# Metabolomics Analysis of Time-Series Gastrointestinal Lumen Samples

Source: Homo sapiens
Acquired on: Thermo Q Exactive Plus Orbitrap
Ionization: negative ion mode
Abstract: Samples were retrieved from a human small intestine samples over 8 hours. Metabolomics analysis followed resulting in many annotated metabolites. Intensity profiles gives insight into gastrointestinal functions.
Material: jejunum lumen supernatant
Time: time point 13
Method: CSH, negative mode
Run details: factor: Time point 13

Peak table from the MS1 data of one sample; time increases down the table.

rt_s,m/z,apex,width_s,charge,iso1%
326,286.1106,1.2e5,4,-,-
326,227.2006,1.1e5,18,-,-
326,156.9958,1.1e5,3,-,-
326,171.1376,1.6e5,5,-,-
326,137.0259,1.5e5,2,-,-
326,126.0909,1.0e5,3,-,-
327,383.1733,1.1e5,5,-,-
327,240.9445,1.1e5,9,-,-
327,254.9600,2.2e5,50,-,-
327,409.2432,1.5e5,3,-,-
327,305.0221,2.1e5,16,-,-
327,508.3479,1.4e5,4,-,-
328,212.1347,3.4e5,2,-,-
328,370.2425,1.6e5,6,-,-
328,212.9263,2.9e5,3,-,-
329,286.9108,3.1e5,5,-,-
329,288.9078,1.7e5,3,-,-
329,201.0242,9.6e4,10,-,-
329,481.3289,6.3e5,11,1,36
329,447.2168,1.2e5,5,-,-
329,284.9894,1.2e5,7,-,-
330,126.9996,9.0e5,6,-,-
330,212.0516,2.5e5,18,-,-
330,1173.7568,1.5e5,3,1,95
330,138.0181,1.1e5,3,-,-
330,382.9138,1.1e5,2,-,-
330,374.8932,1.1e5,5,-,-
331,533.4200,8.9e5,4,1,41
331,118.3494,8.2e5,4,-,-
331,536.3941,4.8e5,4,1,43
331,118.3521,4.2e5,4,-,-
331,477.3932,3.4e5,4,1,51
331,118.6003,2.8e5,4,-,-
331,792.5742,2.1e5,3,-,-
331,598.4957,1.8e5,1,-,-
331,213.1339,1.8e5,11,-,-
331,212.0482,1.3e5,6,-,-
331,127.3438,1.2e5,4,-,-
331,1175.7731,7.7e5,4,1,80
331,516.4038,3.6e5,3,1,20
332,214.0800,9.2e5,3,-,-
332,467.3643,8.1e5,4,1,32
332,212.0447,1.6e5,12,-,-
332,118.6028,1.3e5,4,-,-
332,491.4091,3.4e5,4,-,-
332,414.8858,1.6e5,8,-,-
332,1211.7481,1.4e5,4,-,-
333,137.0258,2.0e5,2,-,-
333,156.9419,2.1e5,6,-,-
334,439.2821,1.7e5,4,-,-
334,804.5741,1.6e5,3,-,-
334,115.9190,1.6e5,3,-,-
334,212.9263,2.8e5,5,-,-
334,211.2256,2.7e5,3,-,-
334,269.2478,1.0e5,8,-,-
334,174.9523,7.0e5,53,-,-
334,819.5934,5.1e5,4,1,30
334,232.9781,1.9e5,19,-,-
334,213.0205,1.4e5,4,-,-
334,157.0143,9.7e4,3,-,-
335,445.2200,3.2e5,26,-,-
335,1094.7172,1.4e5,2,-,-
335,762.5637,9.6e4,3,-,-
335,208.9335,6.0e5,32,-,-
335,447.2169,1.2e5,3,-,-
336,210.9304,3.6e5,32,-,-
336,486.8990,9.6e4,4,-,-
336,403.3053,9.5e4,2,-,-
336,286.9109,4.4e5,27,-,-
336,176.9479,3.1e5,28,-,-
336,215.0810,9.9e4,10,-,-
337,233.9230,1.8e5,16,-,-
337,209.9333,9.8e4,4,-,-
337,336.9630,1.0e5,13,-,-
338,288.9077,2.5e5,7,-,-
338,212.0481,2.0e5,4,-,-
338,602.5032,1.0e5,3,-,-
338,358.9449,1.2e5,4,-,-
338,284.9894,1.2e5,2,-,-
339,212.1068,1.1e5,9,-,-
339,330.9990,9.8e4,16,-,-
339,926.6480,9.7e4,3,-,-
339,812.6162,3.3e5,5,-,-
339,381.0083,1.1e5,2,-,-
339,242.9844,1.0e5,4,-,-
339,292.9449,1.2e5,6,-,-
340,230.0478,1.3e5,2,-,-
340,215.0810,9.6e4,3,-,-
340,126.9998,8.8e5,3,-,-
340,662.9026,1.5e5,3,-,-
340,276.9906,1.5e5,4,-,-
341,599.4991,6.3e5,4,1,29
341,582.5090,4.9e5,3,1,30
341,924.6429,4.5e5,5,1,55
341,792.5743,2.9e5,7,1,46
341,536.5030,2.5e5,3,1,22
341,212.0515,2.3e5,7,-,-
341,344.1343,2.1e5,2,-,-
341,212.0994,2.0e5,9,-,-
341,813.6199,1.9e5,4,-,-
341,816.6196,1.3e5,4,-,-
341,449.3110,2.1e5,4,1,24
341,482.3314,1.4e5,5,-,-
342,212.9261,2.9e5,5,-,-
342,876.6226,2.6e5,4,1,49
342,211.2264,2.6e5,4,-,-
342,492.3604,1.5e5,6,-,-
342,756.5978,1.2e5,4,-,-
342,211.0660,1.0e5,8,-,-
343,774.5998,9.5e4,3,-,-
343,220.0189,1.6e5,2,-,-
343,297.9965,1.3e5,6,-,-
343,370.8671,1.0e5,2,-,-
343,213.0889,1.9e5,4,-,-
343,264.0155,1.0e5,10,-,-
344,409.2435,1.1e5,15,-,-
344,215.0806,1.1e5,2,-,-
344,213.1337,1.6e5,16,-,-
344,908.6477,1.2e5,5,-,-
344,292.8904,2.3e5,26,-,-
344,932.0209,1.1e5,2,-,-
344,213.0165,1.1e5,2,-,-
344,209.9333,9.8e4,4,-,-
345,404.8960,1.4e5,3,-,-
345,240.9446,1.0e5,17,-,-
345,146.9644,1.2e5,2,-,-
346,932.5243,1.1e5,5,-,-
346,334.1055,1.1e5,2,-,-
346,297.1521,1.1e5,5,-,-
346,126.9996,9.0e5,6,-,-
346,140.9998,8.0e5,51,-,-
346,156.9959,1.1e5,4,-,-
347,932.6665,1.5e5,3,-,-
347,116.9269,1.4e5,4,-,-
347,919.0138,1.1e5,5,2,95
347,1165.7611,1.1e5,3,-,-
347,201.0242,1.1e5,4,-,-
347,226.0897,1.0e5,5,-,-
347,215.0810,9.0e4,4,-,-
347,598.4961,3.5e5,3,-,-
347,212.0995,1.7e5,5,-,-
348,213.0202,1.6e5,14,-,-
348,780.5752,1.4e5,5,-,-
348,276.9421,1.2e5,2,-,-
349,804.5754,6.7e5,4,1,46
349,602.3161,3.2e5,4,1,32
349,800.6159,3.0e5,3,1,53
349,828.6189,2.8e5,5,-,-
349,626.3356,2.5e5,4,1,48
349,768.5974,1.9e5,6,1,57
349,1164.7620,1.8e5,4,-,-
349,393.2943,1.7e5,6,-,-
349,116.9709,1.6e5,14,-,-
349,220.0191,1.5e5,5,-,-
349,126.9997,9.2e5,3,-,-
349,332.2696,1.0e5,5,-,-
350,601.3138,8.4e5,4,-,-
350,211.2229,1.5e5,4,-,-
351,212.0959,2.2e5,10,-,-
351,116.0238,1.0e5,2,-,-
351,211.2262,3.1e5,4,-,-
351,236.9703,1.4e5,4,-,-
351,434.3367,1.0e5,4,-,-
351,847.9864,1.0e5,2,-,-
351,616.5064,1.8e5,4,-,-
353,344.9293,1.3e5,4,-,-
353,212.0138,7.4e5,3,-,-
353,262.0201,2.0e5,10,-,-
354,234.9197,2.8e5,27,-,-
354,310.9011,1.8e5,17,-,-
354,477.3913,1.3e5,3,-,-
354,577.4963,1.4e5,2,-,-
354,491.3762,1.0e5,4,-,-
354,366.9924,9.7e4,3,-,-
354,212.0925,4.2e5,72,-,-
354,571.4961,2.7e5,5,-,-
354,595.5405,1.6e5,2,-,-
354,601.5145,1.4e5,3,1,34
354,418.9115,1.3e5,2,-,-
354,387.0249,1.2e5,4,-,-
354,215.0804,1.1e5,3,-,-
354,276.9906,9.9e4,3,-,-
355,574.4955,6.7e5,4,1,42
355,212.0515,1.9e5,5,-,-
355,126.0908,9.9e4,13,-,-
355,598.5400,2.3e5,5,-,-
355,146.0232,1.1e5,6,-,-
355,584.5244,1.0e5,4,-,-
356,215.0812,8.9e4,5,-,-
357,212.1024,1.3e5,3,-,-
357,214.0647,1.0e5,4,-,-
357,157.0855,1.2e5,3,-,-
357,292.9449,9.6e4,5,-,-
357,826.6317,7.0e5,4,1,59
357,213.0167,1.1e5,2,-,-
357,156.9795,8.8e4,3,-,-
358,890.6375,2.9e5,3,1,56
359,135.0342,2.4e5,26,-,-
359,226.0897,1.3e5,2,-,-
359,358.9936,1.3e5,3,-,-
359,404.8957,1.1e5,3,-,-
359,330.9990,1.0e5,6,-,-
359,212.9259,2.1e5,3,-,-
359,772.6199,1.9e5,3,-,-
359,143.0197,1.1e5,4,-,-
359,201.0242,1.0e5,13,-,-
360,316.1031,1.9e5,7,-,-
360,450.3134,1.6e5,5,-,-
360,269.0875,1.4e5,7,-,-
360,634.5508,2.1e5,5,-,-
360,196.0237,1.6e5,3,-,-
360,279.2319,1.4e5,2,-,-
360,913.6404,1.3e5,5,-,-
361,710.5013,3.6e5,5,1,61
361,433.3339,4.0e5,7,1,34
361,419.3184,2.9e5,9,1,24
361,344.1343,2.7e5,5,-,-
361,135.0342,2.3e5,17,-,-
361,230.0479,2.2e5,6,-,-
362,464.3288,4.9e5,7,1,14
362,293.1747,4.6e5,6,1,14
362,378.2747,4.4e5,7,-,-
362,816.6192,3.5e5,5,1,53
362,593.5243,3.3e5,3,-,-
362,615.5210,3.0e5,3,-,-
362,152.6348,2.7e5,3,-,-
362,912.6374,2.5e5,3,-,-
362,393.2944,2.1e5,4,-,-
362,171.1376,2.0e5,7,-,-
362,624.5188,1.7e5,5,-,-
362,577.4129,1.7e5,5,-,-
362,152.6386,1.4e5,3,-,-
362,146.6238,1.4e5,5,-,-
362,465.4660,3.4e5,10,1,21
363,129.0905,1.3e5,4,-,-
363,199.1692,1.2e5,4,-,-
363,449.3108,5.1e5,6,-,-
363,298.1290,2.7e5,6,-,-
363,910.0079,1.9e5,6,-,-
363,359.1521,1.5e5,5,-,-
364,212.1339,6.8e5,3,-,-
364,508.3479,1.4e5,3,-,-
364,383.1734,1.2e5,5,-,-
364,394.2615,1.6e5,6,-,-
365,808.5891,6.1e5,6,-,-
365,279.2319,1.4e5,5,-,-
366,212.9266,3.2e5,3,-,-
366,211.2261,2.8e5,2,-,-
366,833.6092,1.2e5,2,-,-
366,330.9988,9.6e4,4,-,-
366,809.5921,2.4e5,4,-,-
366,310.9012,1.9e5,8,-,-
366,358.9449,1.1e5,10,-,-
366,215.0808,1.1e5,3,-,-
366,455.0125,9.3e4,6,-,-
367,212.0140,8.7e5,4,-,-
367,501.4300,2.8e5,4,-,-
367,176.9479,2.8e5,42,-,-
367,212.0959,2.4e5,17,-,-
367,212.0483,2.0e5,3,-,-
367,213.1327,1.5e5,3,-,-
367,137.0258,9.3e4,3,-,-
367,240.9446,9.5e4,4,-,-
368,216.0760,9.6e4,3,-,-
368,212.1339,7.6e5,3,-,-
368,440.9478,9.7e4,2,-,-
369,920.6493,1.3e5,5,-,-
369,212.0209,6.9e5,4,-,-
369,366.9922,1.1e5,9,-,-
370,116.9709,1.4e5,7,-,-
371,297.9967,1.5e5,4,-,-
371,902.0104,1.1e5,3,-,-
371,155.9454,1.8e5,12,-,-
371,227.2006,1.1e5,6,-,-
371,215.0808,1.0e5,5,-,-
372,876.6313,2.9e5,5,-,-
372,373.0091,2.2e5,7,-,-
373,212.0137,8.9e5,2,-,-
373,840.6537,2.6e5,5,-,-
373,877.6349,1.4e5,5,-,-
373,878.6317,1.3e5,6,-,-
373,850.6152,1.0e5,3,-,-
374,374.8936,9.1e4,10,-,-
374,900.6769,1.6e5,4,1,49
374,814.6408,1.4e5,1,-,-
374,505.4250,1.4e5,4,-,-
374,459.4194,7.6e5,4,1,35
374,841.6580,1.4e5,4,-,-
374,426.9321,1.3e5,3,-,-
374,501.4297,1.1e5,3,-,-
375,519.4401,1.1e5,3,-,-
375,495.3960,4.9e5,4,1,31
375,137.0258,1.3e5,3,-,-
375,288.9078,2.1e5,39,-,-
376,210.9304,3.2e5,46,-,-
376,212.0515,2.4e5,9,-,-
376,661.4375,1.0e5,3,-,-
376,208.9335,6.3e5,46,-,-
376,286.9109,3.7e5,45,-,-
376,262.0201,2.0e5,18,-,-
376,482.3314,1.6e5,7,-,-
376,218.9625,9.4e4,3,-,-
377,449.3111,2.3e5,10,-,-
377,334.1055,1.1e5,12,-,-
377,215.0810,9.8e4,5,-,-
377,212.9265,2.9e5,3,-,-
377,211.2258,2.8e5,4,-,-
377,445.3525,1.3e5,5,-,-
377,232.9235,8.7e5,310,-,-
377,419.3183,2.4e5,7,-,-
377,233.9230,1.9e5,6,-,-
377,213.0890,1.9e5,6,-,-
377,156.9419,1.8e5,19,-,-
377,394.2616,1.7e5,7,-,-
377,230.0478,1.5e5,4,-,-
377,316.1030,1.5e5,6,-,-
377,370.2426,1.5e5,7,-,-
377,507.3728,1.3e5,3,-,-
377,268.9002,1.1e5,7,-,-
377,776.4965,1.0e5,3,-,-
378,409.4037,1.9e5,4,1,27
378,282.2509,1.7e5,2,-,-
378,344.1342,1.7e5,4,-,-
378,786.5256,1.3e5,5,-,-
378,800.5407,5.1e5,5,1,50
378,445.2201,2.6e5,25,1,44
378,483.3261,2.4e5,7,-,-
378,173.9560,2.3e5,19,-,-
378,492.3605,2.2e5,7,-,-
378,325.1831,2.0e5,8,-,-
378,508.3478,1.5e5,5,-,-
378,292.9449,9.8e4,6,-,-
379,439.2819,1.9e5,8,-,-
379,232.9781,1.7e5,15,-,-
379,882.5429,1.5e5,3,-,-
379,148.1116,1.6e5,12,-,-
379,264.0156,1.1e5,9,-,-
380,234.9197,2.5e5,47,-,-
380,298.1290,1.6e5,5,-,-
380,137.0260,1.6e5,5,-,-
380,287.9932,1.3e5,6,-,-
380,370.8673,1.1e5,5,-,-
380,213.1322,1.3e5,2,-,-
380,335.0763,1.1e5,2,-,-
380,143.0196,1.1e5,3,-,-
380,619.4598,1.1e5,8,-,-
381,212.0511,2.4e5,3,-,-
381,213.1354,1.5e5,10,-,-
381,220.0189,1.5e5,9,-,-
381,820.6059,1.4e5,4,-,-
381,214.0648,1.3e5,3,-,-
381,201.0241,1.3e5,5,-,-
382,292.8904,2.1e5,6,-,-
382,642.5296,1.6e5,3,-,-
382,264.2891,9.9e4,2,-,-
383,600.5112,3.1e5,3,1,45
383,242.9845,1.1e5,4,-,-
383,545.5376,2.7e5,4,-,-
383,628.5464,2.0e5,3,-,-
383,828.6468,1.3e5,4,-,-
383,829.6511,1.2e5,2,-,-
383,624.5558,1.1e5,4,-,-
383,821.6091,9.2e4,4,-,-
383,933.0287,2.1e5,3,-,-
384,404.8957,1.1e5,6,-,-
385,135.0342,2.8e5,8,-,-
385,213.0219,1.4e5,2,-,-
385,212.9259,2.9e5,2,-,-
385,211.2265,2.0e5,4,-,-
385,934.6642,1.9e5,4,1,66
385,276.9419,1.1e5,6,-,-
385,212.0512,2.5e5,13,-,-
385,933.5301,1.8e5,2,-,-
386,934.0334,9.9e4,3,-,-
387,370.2425,1.4e5,2,-,-
387,114.9347,1.0e5,2,-,-
387,808.6060,4.0e5,4,1,48
387,832.6499,2.1e5,4,1,49
387,213.0890,1.6e5,3,-,-
387,213.0188,1.5e5,3,-,-
387,116.9269,1.2e5,2,-,-
387,212.0993,1.8e5,23,-,-
387,358.9938,1.8e5,11,-,-
387,330.9988,1.5e5,2,-,-
388,772.6289,1.5e5,3,1,72
388,213.1327,1.5e5,7,-,-
388,139.0055,4.8e5,4,-,-
389,215.0812,1.1e5,2,-,-
389,414.8861,1.1e5,3,-,-
389,146.0232,1.0e5,25,-,-
390,218.0053,1.7e5,13,-,-
390,240.9446,1.1e5,6,-,-
390,135.0342,2.4e5,10,-,-
390,861.4999,1.5e5,3,-,-
390,140.9847,1.0e5,4,-,-
391,211.2231,9.9e4,5,-,-
392,854.6638,4.7e5,5,1,57
393,644.5373,5.3e5,5,1,56
393,215.0813,1.0e5,4,-,-
393,668.5816,1.4e5,2,-,-
